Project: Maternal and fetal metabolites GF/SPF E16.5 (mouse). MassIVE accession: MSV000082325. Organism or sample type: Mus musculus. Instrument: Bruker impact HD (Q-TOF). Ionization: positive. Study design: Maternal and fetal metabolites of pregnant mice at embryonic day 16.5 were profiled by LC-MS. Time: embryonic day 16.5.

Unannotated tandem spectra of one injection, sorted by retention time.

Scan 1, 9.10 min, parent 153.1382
	m=153.139;h=1.00
	m=89.004;h=0.13
	m=136.042;h=0.07
	m=112.100;h=0.06

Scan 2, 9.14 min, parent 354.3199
	m=354.318;h=1.00
	m=331.305;h=0.27
	m=75.023;h=0.22
	m=117.067;h=0.20
	m=318.920;h=0.20
	m=314.295;h=0.16
	m=352.179;h=0.14
	m=77.006;h=0.14
	m=101.035;h=0.12
	m=111.106;h=0.12
	m=221.152;h=0.12
	m=291.098;h=0.12
	m=100.064;h=0.11
	m=338.767;h=0.11
	m=311.187;h=0.10
	m=332.305;h=0.10
	m=352.320;h=0.10
	m=97.042;h=0.10
	m=99.062;h=0.10
	m=313.283;h=0.10
	m=238.249;h=0.09
	m=294.903;h=0.09

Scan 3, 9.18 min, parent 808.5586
	m=184.073;h=1.00
	m=808.551;h=0.27
	m=667.525;h=0.23
	m=806.563;h=0.23
	m=625.526;h=0.13
	m=649.524;h=0.08
	m=668.566;h=0.07
	m=623.488;h=0.07
	m=648.502;h=0.07
	m=626.545;h=0.06
	m=668.528;h=0.06
	m=185.083;h=0.06
	m=135.115;h=0.06
	m=748.505;h=0.05
	m=624.508;h=0.05
	m=789.546;h=0.04
	m=804.557;h=0.04
	m=185.197;h=0.04
	m=647.508;h=0.04
	m=225.169;h=0.04
	m=296.141;h=0.04
	m=650.677;h=0.04

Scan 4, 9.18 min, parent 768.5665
	m=184.074;h=1.00
	m=768.570;h=0.74
	m=627.530;h=0.46
	m=629.538;h=0.18
	m=628.536;h=0.16
	m=204.091;h=0.15
	m=709.476;h=0.11
	m=185.076;h=0.11
	m=195.001;h=0.10
	m=310.312;h=0.10
	m=579.538;h=0.10
	m=674.768;h=0.09
	m=656.982;h=0.09
	m=578.538;h=0.08
	m=765.520;h=0.08
	m=262.256;h=0.08
	m=585.490;h=0.08
	m=747.530;h=0.08
	m=264.853;h=0.08
	m=203.180;h=0.07
	m=157.106;h=0.07
	m=765.064;h=0.07

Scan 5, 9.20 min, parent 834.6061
	m=184.073;h=1.00
	m=834.602;h=0.29
	m=649.515;h=0.07
	m=807.990;h=0.07
	m=124.999;h=0.05
	m=832.560;h=0.05
	m=649.558;h=0.04
	m=185.074;h=0.04
	m=284.993;h=0.03

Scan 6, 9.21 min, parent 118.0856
	m=118.084;h=1.00
	m=76.932;h=0.05
	m=94.943;h=0.04

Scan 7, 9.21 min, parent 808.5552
	m=184.073;h=1.00
	m=667.527;h=0.37
	m=808.560;h=0.36
	m=185.079;h=0.18
	m=806.557;h=0.15
	m=649.516;h=0.14
	m=668.532;h=0.12
	m=625.512;h=0.09
	m=623.488;h=0.08
	m=806.448;h=0.06
	m=462.303;h=0.05
	m=650.519;h=0.05
	m=624.495;h=0.05
	m=718.574;h=0.05
	m=665.577;h=0.05
	m=129.072;h=0.04
	m=440.379;h=0.04
	m=805.448;h=0.04
	m=99.114;h=0.04
	m=161.096;h=0.04
	m=166.066;h=0.04
	m=666.530;h=0.04

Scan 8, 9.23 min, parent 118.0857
	m=118.088;h=1.00
	m=94.942;h=0.14
	m=76.935;h=0.09

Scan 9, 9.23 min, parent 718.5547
	m=184.073;h=1.00
	m=577.512;h=0.30
	m=578.521;h=0.17
	m=185.084;h=0.04
	m=186.023;h=0.04
	m=520.515;h=0.03
	m=313.277;h=0.03

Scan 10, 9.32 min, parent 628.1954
	m=371.098;h=1.00
	m=223.064;h=0.61
	m=355.070;h=0.41
	m=225.042;h=0.31
	m=445.122;h=0.29
	m=299.063;h=0.28
	m=372.105;h=0.25
	m=285.009;h=0.23
	m=373.101;h=0.17
	m=297.078;h=0.17
	m=356.075;h=0.13
	m=389.106;h=0.12
	m=267.001;h=0.12
	m=281.048;h=0.10
	m=429.092;h=0.10
	m=360.031;h=0.10
	m=207.032;h=0.09
	m=268.973;h=0.08
	m=359.028;h=0.08
	m=446.132;h=0.07
	m=286.007;h=0.07
	m=309.330;h=0.06

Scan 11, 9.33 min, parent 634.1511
	m=634.142;h=1.00
	m=223.064;h=0.21
	m=375.113;h=0.19
	m=309.157;h=0.18
	m=129.059;h=0.18
	m=373.108;h=0.17
	m=358.072;h=0.16
	m=631.381;h=0.15
	m=276.157;h=0.14
	m=544.603;h=0.14
	m=357.072;h=0.12
	m=447.110;h=0.12
	m=546.528;h=0.12
	m=331.097;h=0.11
	m=389.171;h=0.11
	m=501.359;h=0.11
	m=630.779;h=0.11
	m=423.201;h=0.10
	m=631.424;h=0.10
	m=632.196;h=0.10
	m=360.034;h=0.10
	m=517.387;h=0.10

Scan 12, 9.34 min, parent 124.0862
	m=124.087;h=1.00
	m=116.972;h=0.06
	m=84.054;h=0.06
	m=115.963;h=0.04
